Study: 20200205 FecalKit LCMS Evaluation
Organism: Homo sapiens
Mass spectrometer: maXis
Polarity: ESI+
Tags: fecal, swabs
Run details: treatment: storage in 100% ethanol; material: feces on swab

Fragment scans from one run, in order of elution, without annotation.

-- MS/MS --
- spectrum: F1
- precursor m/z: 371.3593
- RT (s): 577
#mz	Abundance
81.038	0.368
83.053	0.158
93.043	0.110
95.057	0.494
97.071	0.156
107.058	0.131
109.073	0.355
111.090	0.245
121.074	0.392
123.091	0.310
125.108	0.129
135.093	0.605
136.095	0.148
149.108	0.406
150.117	0.170
151.126	0.137
161.111	0.119
163.126	0.268
165.141	0.213
177.142	0.278
178.148	0.116
191.159	0.225
205.178	0.176
219.196	0.126
261.246	0.154
275.261	0.129
301.275	0.135
371.358	1.000

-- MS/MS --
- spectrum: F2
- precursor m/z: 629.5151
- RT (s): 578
#mz	Abundance
119.059	0.069
145.081	0.091
146.079	0.049
147.092	0.079
149.108	0.057
159.095	0.063
199.130	0.125
201.149	0.090
215.162	0.070
227.126	0.066
245.140	0.097
294.222	0.042
309.245	0.470
310.251	0.126
337.244	0.198
338.247	0.080
355.255	1.000
356.260	0.271
373.269	0.113
611.498	0.097
612.501	0.049
613.518	0.051
629.513	0.146

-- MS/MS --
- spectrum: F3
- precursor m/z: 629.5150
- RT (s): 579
#mz	Abundance
123.091	0.042
145.078	0.216
149.113	0.054
161.110	0.047
199.129	0.062
245.135	0.043
255.162	0.040
309.247	0.412
310.250	0.107
337.245	0.159
355.255	1.000
356.258	0.257
357.270	0.041
373.263	0.153
611.502	0.043
612.503	0.048
627.496	0.146

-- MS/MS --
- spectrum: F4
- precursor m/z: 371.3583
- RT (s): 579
#mz	Abundance
81.038	0.170
83.055	0.112
95.056	0.249
97.071	0.179
109.073	0.376
111.090	0.197
121.077	0.088
123.091	0.147
135.092	0.324
137.110	0.171
149.108	0.340
151.126	0.254
163.127	0.241
164.129	0.080
165.143	0.159
177.143	0.115
179.159	0.110
189.146	0.075
191.160	0.148
203.160	0.130
205.173	0.128
207.192	0.164
217.181	0.075
219.190	0.070
245.213	0.109
247.226	0.084
275.260	0.101
371.358	1.000

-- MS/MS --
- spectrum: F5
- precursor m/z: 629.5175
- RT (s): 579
#mz	Abundance
95.052	0.074
143.059	0.129
145.079	0.063
147.093	0.083
159.093	0.097
181.080	0.063
199.133	0.107
202.003	0.063
213.149	0.074
215.160	0.146
225.158	0.104
227.160	0.122
228.130	0.082
241.140	0.063
245.142	0.149
247.156	0.105
257.230	0.093
309.250	0.686
310.245	0.140
337.242	0.160
338.252	0.072
355.253	1.000
356.261	0.251
357.266	0.091
358.285	0.064
373.265	0.133
374.265	0.124
611.497	0.093

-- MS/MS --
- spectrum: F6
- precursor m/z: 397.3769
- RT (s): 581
#mz	Abundance
83.054	0.145
95.059	0.115
109.074	0.109
111.093	0.090
121.073	0.202
123.092	0.096
139.124	0.066
149.111	0.213
161.109	0.164
175.127	0.169
189.147	0.164
206.172	0.079
217.183	0.101
219.194	0.066
229.174	0.074
257.216	0.087
260.228	0.071
287.252	0.085
300.263	0.068
302.277	0.093
313.271	0.052
329.306	0.085
381.306	0.076
397.379	1.000

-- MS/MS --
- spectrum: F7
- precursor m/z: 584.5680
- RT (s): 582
#mz	Abundance
145.076	0.241
151.092	0.111
167.119	0.198
189.145	0.166
252.254	0.829
268.263	0.108
270.262	0.480
271.269	0.168
272.245	0.327
273.247	0.118
298.297	0.377
316.308	0.108
341.332	0.123
347.287	0.121
471.389	0.123
506.487	0.279
507.480	0.136
524.503	0.867
525.505	0.389
526.513	0.128
548.570	0.219
550.521	0.116
566.512	0.442
566.541	0.598
567.463	0.203
567.518	0.153
567.553	0.324
584.562	1.000

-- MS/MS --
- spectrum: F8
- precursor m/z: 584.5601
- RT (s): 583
#mz	Abundance
81.039	0.108
95.055	0.063
97.073	0.048
109.073	0.049
111.090	0.047
123.092	0.049
133.081	0.073
240.254	0.051
252.255	0.340
253.259	0.129
254.231	0.079
268.285	0.089
270.265	0.260
271.267	0.074
272.244	0.092
280.292	0.165
298.297	0.240
299.301	0.062
506.500	0.082
507.491	0.075
523.456	0.066
524.502	1.000
525.505	0.323
548.539	0.148
566.527	0.338
567.514	0.179
567.548	0.178
584.561	0.987

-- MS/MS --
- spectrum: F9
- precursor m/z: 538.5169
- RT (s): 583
#mz	Abundance
252.253	0.110
264.254	1.000
265.257	0.173
282.270	0.119
503.495	0.045
520.508	0.338
521.511	0.112
522.522	0.049
538.518	0.046

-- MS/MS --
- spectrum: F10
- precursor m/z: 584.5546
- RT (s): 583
#mz	Abundance
240.253	0.034
252.254	0.212
253.259	0.038
268.250	0.053
270.266	0.134
272.246	0.062
280.287	0.115
298.298	0.186
506.492	0.100
507.497	0.035
524.503	0.798
525.506	0.261
526.502	0.074
548.539	0.093
566.546	0.429
567.518	0.107
567.550	0.221
568.526	0.053
584.560	1.000

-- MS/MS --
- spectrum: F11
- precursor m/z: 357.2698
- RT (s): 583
#mz	Abundance
93.039	0.036
95.056	0.029
101.032	0.030
107.059	0.060
109.074	0.028
119.059	0.066
121.075	0.055
133.080	0.034
135.094	0.069
145.077	0.062
147.092	0.130
149.110	0.044
161.110	0.077
175.127	0.070
181.100	0.055
187.129	0.036
189.145	0.036
199.130	0.030
201.144	0.091
215.161	0.069
243.198	0.028
247.155	0.036
257.211	0.028
261.172	0.100
263.197	0.031
339.254	0.049
340.260	0.028
357.271	1.000

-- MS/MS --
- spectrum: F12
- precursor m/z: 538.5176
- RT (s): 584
#mz	Abundance
252.256	0.112
264.254	1.000
265.257	0.189
282.267	0.093
502.495	0.074
520.506	0.546
521.510	0.195

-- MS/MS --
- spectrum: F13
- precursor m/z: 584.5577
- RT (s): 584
#mz	Abundance
95.055	0.039
97.072	0.025
123.093	0.042
137.106	0.038
252.254	0.102
253.257	0.027
268.248	0.041
268.287	0.073
270.265	0.096
272.244	0.050
280.286	0.186
286.259	0.031
298.298	0.263
299.298	0.043
316.311	0.035
322.297	0.032
340.311	0.027
506.492	0.062
507.496	0.026
524.501	0.417
525.509	0.144
526.508	0.025
548.536	0.120
549.540	0.057
566.548	0.451
567.550	0.232
568.554	0.045
584.559	1.000

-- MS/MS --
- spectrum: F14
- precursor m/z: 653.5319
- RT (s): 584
#mz	Abundance
115.012	0.006
125.070	0.008
147.096	0.006
209.116	0.005
245.132	0.014
275.145	0.014
308.242	0.010
309.246	0.022
323.240	0.006
353.256	0.024
354.260	0.010
355.252	0.041
356.245	0.005
357.264	0.011
561.480	0.007
562.494	0.006
586.523	0.005
637.516	0.009
650.357	0.005
650.547	0.015
651.280	0.006
651.340	0.006
651.440	0.007
651.499	0.049
653.532	1.000

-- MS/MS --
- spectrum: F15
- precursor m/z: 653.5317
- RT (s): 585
#mz	Abundance
135.092	0.006
308.247	0.011
309.246	0.012
337.239	0.013
353.260	0.012
355.253	0.036
356.259	0.008
357.268	0.007
374.274	0.007
637.522	0.007
650.538	0.012
651.393	0.007
651.431	0.006
651.495	0.057
651.609	0.005
653.532	1.000

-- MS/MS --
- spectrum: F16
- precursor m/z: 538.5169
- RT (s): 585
#mz	Abundance
236.221	0.069
252.253	0.134
264.254	1.000
265.258	0.168
282.267	0.166
502.493	0.077
520.507	0.477
521.508	0.214
522.515	0.064

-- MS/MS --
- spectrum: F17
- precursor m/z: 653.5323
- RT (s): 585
#mz	Abundance
145.036	0.008
275.147	0.010
309.251	0.006
353.255	0.013
355.253	0.023
357.265	0.006
413.299	0.006
650.527	0.007
651.497	0.045
653.531	1.000

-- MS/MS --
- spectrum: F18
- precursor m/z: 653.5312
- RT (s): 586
#mz	Abundance
115.011	0.008
165.071	0.005
275.147	0.009
308.249	0.007
323.233	0.006
345.235	0.005
353.250	0.026
355.255	0.023
373.267	0.007
637.521	0.007
650.483	0.005
651.340	0.006
651.437	0.009
651.495	0.038
653.531	1.000

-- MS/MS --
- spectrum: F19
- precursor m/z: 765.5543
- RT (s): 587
#mz	Abundance
122.070	0.025
171.097	0.021
179.051	0.033
194.977	0.037
205.112	0.030
301.934	0.024
312.284	0.021
333.189	0.024
355.996	0.025
408.269	0.026
435.253	0.021
483.940	0.023
594.745	0.023
603.393	0.023
638.455	0.023
639.500	0.046
665.572	0.022
696.583	0.021
701.510	0.040
727.536	0.025
736.747	0.024
761.569	0.054
762.501	0.029
762.561	0.044
762.615	0.026
762.905	0.023
763.587	0.157
765.554	1.000

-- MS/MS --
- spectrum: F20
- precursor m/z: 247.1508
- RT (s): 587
#mz	Abundance
124.061	1.000
125.064	0.103
148.064	0.099
165.091	0.062
189.095	0.042
247.153	0.101

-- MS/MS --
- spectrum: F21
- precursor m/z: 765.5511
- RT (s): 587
#mz	Abundance
123.096	0.029
179.045	0.020
226.141	0.016
287.176	0.015
307.139	0.016
308.325	0.015
342.247	0.016
394.313	0.016
423.206	0.015
427.232	0.018
439.280	0.015
463.235	0.015
465.371	0.031
500.274	0.019
639.500	0.077
701.503	0.038
702.524	0.016
724.242	0.015
744.590	0.019
750.613	0.025
761.559	0.017
761.611	0.028
762.575	0.056
762.667	0.018
763.494	0.023
763.600	0.213
763.867	0.018
765.552	1.000

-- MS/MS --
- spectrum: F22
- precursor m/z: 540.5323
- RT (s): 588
#mz	Abundance
221.064	0.052
237.089	0.080
252.252	0.195
254.270	0.076
256.246	0.094
264.255	0.601
265.259	0.242
266.270	0.074
268.249	0.097
270.266	0.264
271.268	0.162
282.265	0.119
282.305	0.065
284.282	0.153
288.276	0.078
298.301	0.125
323.131	0.081
502.475	0.058
502.517	0.065
504.514	0.170
520.504	1.000
521.511	0.470
522.522	0.693
523.519	0.165
537.264	0.066
538.236	0.075
538.513	0.313
540.537	0.662

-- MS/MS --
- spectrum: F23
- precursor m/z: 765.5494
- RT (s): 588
#mz	Abundance
87.051	0.036
109.076	0.030
134.080	0.033
177.069	0.033
178.981	0.037
180.959	0.040
184.080	0.032
194.112	0.035
225.158	0.035
241.069	0.029
263.109	0.033
293.132	0.032
331.137	0.040
452.354	0.031
465.371	0.045
481.360	0.045
634.458	0.031
642.453	0.046
678.544	0.031
746.601	0.034
749.012	0.047
761.541	0.033
762.595	0.075
762.995	0.030
763.482	0.046
763.561	0.120
763.617	0.192
765.553	1.000

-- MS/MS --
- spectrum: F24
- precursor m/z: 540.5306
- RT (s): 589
#mz	Abundance
236.219	0.058
252.255	0.099
253.256	0.047
264.254	0.739
265.259	0.214
268.247	0.040
270.264	0.310
502.496	0.096
503.498	0.065
520.503	1.000
521.511	0.383
522.518	0.377
523.522	0.121
537.270	0.076
538.269	0.052
538.516	0.386
538.597	0.044
540.533	0.445

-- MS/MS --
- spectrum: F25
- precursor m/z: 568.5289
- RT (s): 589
#mz	Abundance
109.074	0.146
137.108	0.150
163.020	0.111
179.086	0.129
181.104	0.132
211.186	0.111
235.112	0.224
264.251	0.210
265.255	0.171
266.282	0.120
278.273	0.245
281.252	0.127
282.265	0.272
285.287	0.157
296.284	0.236
500.365	0.129
500.420	0.122
547.524	0.270
548.528	0.275
550.522	0.400
551.516	0.226
552.514	0.120
565.259	0.261
565.315	0.129
566.434	0.192
566.501	0.139
566.622	0.201
568.534	1.000

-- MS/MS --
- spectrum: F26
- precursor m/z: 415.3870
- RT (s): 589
#mz	Abundance
95.055	0.043
97.034	0.129
109.037	0.091
133.077	0.059
135.093	0.106
136.093	0.042
147.093	0.047
149.111	0.065
173.110	0.087
187.126	0.060
201.146	0.063
341.290	0.041
397.374	0.171
413.316	0.045
413.371	1.000

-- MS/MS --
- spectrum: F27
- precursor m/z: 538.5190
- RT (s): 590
#mz	Abundance
123.021	0.062
165.038	0.042
195.086	0.056
236.222	0.047
252.255	0.230
256.247	0.097
264.254	1.000
265.257	0.201
266.272	0.130
268.245	0.078
270.266	0.165
271.269	0.106
282.265	0.320
283.270	0.087
284.281	0.079
288.276	0.069
490.508	0.069
503.495	0.075
504.505	0.052
518.485	0.051
520.506	0.925
521.508	0.351
522.515	0.320
523.521	0.048
535.326	0.054
536.513	0.044
536.604	0.067
538.521	0.261

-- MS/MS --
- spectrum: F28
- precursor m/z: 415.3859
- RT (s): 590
#mz	Abundance
85.070	0.108
95.055	0.057
97.034	0.263
97.073	0.064
98.042	0.057
99.087	0.106
107.066	0.051
109.038	0.184
109.073	0.101
123.089	0.053
135.092	0.048
147.090	0.159
149.110	0.075
151.126	0.102
161.108	0.114
175.131	0.079
191.167	0.046
203.163	0.048
215.163	0.060
229.181	0.059
243.188	0.079
247.228	0.060
257.211	0.068
397.377	0.423
398.374	0.123
413.150	0.047
413.374	1.000
415.381	0.167

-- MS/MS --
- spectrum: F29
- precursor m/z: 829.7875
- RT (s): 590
#mz	Abundance
97.071	0.067
123.093	0.064
133.077	0.163
135.096	0.100
147.095	0.085
161.111	0.096
176.132	0.064
179.160	0.105
181.056	0.084
189.146	0.082
203.158	0.145
233.169	0.072
235.225	0.084
257.209	0.084
281.145	0.096
285.249	0.091
315.296	0.082
397.378	0.999
398.382	0.289
413.361	0.085
415.390	1.000
416.397	0.247
417.397	0.072
529.365	0.066
676.234	0.102
761.565	0.129
827.638	0.088
829.787	0.121

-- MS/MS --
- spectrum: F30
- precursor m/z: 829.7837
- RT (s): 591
#mz	Abundance
95.055	0.078
111.088	0.048
121.074	0.057
135.093	0.107
137.112	0.057
147.096	0.054
151.126	0.057
161.113	0.103
179.161	0.055
180.056	0.045
189.143	0.085
205.141	0.065
217.177	0.121
235.197	0.046
235.226	0.066
257.210	0.064
289.276	0.061
397.378	0.635
398.380	0.304
399.390	0.041
413.370	0.050
415.389	1.000
416.310	0.058
416.391	0.345
417.400	0.081
826.307	0.048
827.643	0.128
829.787	0.156
